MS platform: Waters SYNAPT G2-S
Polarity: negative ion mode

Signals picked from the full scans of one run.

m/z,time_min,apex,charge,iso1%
319.116,7.51,1.1e3,-,-
277.143,7.51,1.1e3,-,-
233.117,7.51,5.7e2,-,-
302.143,7.51,3.4e2,-,-
955.454,7.51,3.0e2,-,-
281.175,7.54,7.3e2,-,-
409.187,7.54,4.6e2,-,-
400.995,7.54,4.5e2,-,-
367.174,7.54,3.4e2,-,-
403.177,7.55,5.9e2,-,-
953.436,7.55,5.6e2,-,-
392.991,7.55,4.3e2,-,-
431.167,7.55,3.6e2,-,-
204.029,7.55,2.8e2,-,-
387.145,7.55,2.6e2,-,-
527.043,7.55,2.5e2,-,-
299.056,7.57,4.5e3,1,18
363.180,7.57,3.3e3,1,27
351.181,7.57,2.5e3,1,23
207.069,7.57,2.1e3,1,12
329.106,7.57,1.4e3,1,24
349.038,7.57,1.3e3,-,-
290.142,7.57,1.1e3,-,-
284.032,7.57,9.9e2,-,-
311.222,7.57,8.0e2,-,-
277.108,7.57,4.3e2,-,-
395.206,7.59,9.2e2,1,20
335.186,7.59,4.8e2,-,-
285.076,7.60,2.7e3,1,18
353.106,7.60,4.2e2,-,-
624.318,7.60,3.6e2,-,-
373.166,7.60,3.2e2,-,-
499.176,7.60,2.9e2,1,51
199.996,7.62,4.7e2,-,-
349.165,7.64,2.3e3,1,22
313.111,7.64,8.9e2,-,-
193.089,7.64,7.7e2,-,-
314.108,7.64,6.4e2,-,-
499.217,7.64,4.3e2,-,-
514.074,7.64,3.5e2,-,-
315.255,7.64,3.1e2,-,-
359.063,7.67,1.1e3,1,29
358.132,7.67,8.5e2,-,-
361.165,7.67,7.9e2,-,-
309.101,7.67,7.5e2,1,23
309.170,7.67,7.2e2,1,26
535.254,7.72,2.0e3,-,-
311.149,7.72,6.1e2,-,-
281.103,7.72,3.0e2,-,-
263.000,7.72,2.7e2,-,-
386.161,7.72,2.7e2,-,-
183.102,7.74,1.8e3,1,16
397.224,7.75,2.8e2,-,-
351.054,7.77,1.8e3,1,22
301.156,7.77,8.5e2,-,-
342.137,7.77,6.2e2,1,30
359.207,7.79,1.6e3,1,25
529.065,7.79,1.3e3,-,-
313.238,7.79,1.2e3,-,-
793.400,7.79,5.4e2,-,-
809.402,7.79,4.6e2,-,-
417.190,7.79,3.7e2,-,-
791.386,7.79,3.4e2,-,-
281.139,7.79,2.6e2,-,-
293.139,7.80,3.0e3,1,19
351.180,7.80,2.2e3,1,23
275.095,7.80,6.6e2,-,-
535.053,7.80,3.6e2,-,-
279.196,7.80,2.8e2,-,-
253.107,7.80,2.5e2,-,-
551.048,7.84,2.8e2,-,-
346.169,7.87,5.0e3,1,19
313.237,7.87,1.0e3,-,-
365.196,7.87,7.7e2,-,-
375.180,7.87,3.2e2,-,-
236.095,7.90,3.5e2,-,-
353.028,7.90,2.7e2,-,-
179.881,7.90,2.6e2,-,-
283.060,7.92,2.9e3,1,14
385.077,7.92,7.3e2,-,-
268.038,7.92,6.3e2,-,-
379.012,7.92,5.5e2,-,-
333.133,7.92,5.1e2,-,-
311.222,7.92,5.1e2,-,-
255.102,7.92,3.8e2,-,-
445.223,7.94,8.1e2,-,-
403.046,7.94,5.8e2,-,-
953.441,7.94,4.4e2,-,-
371.160,7.94,3.7e2,-,-
398.124,7.95,4.3e2,-,-
296.095,7.95,3.7e2,-,-
351.017,7.97,7.1e2,1,20
253.049,7.97,3.8e2,-,-
335.185,7.99,2.5e3,1,22
303.126,7.99,7.6e2,-,-
355.121,7.99,7.0e2,-,-
361.078,8.00,2.4e3,1,15
271.060,8.00,3.3e2,-,-
337.165,8.00,3.0e2,-,-
377.197,8.02,9.3e2,-,-
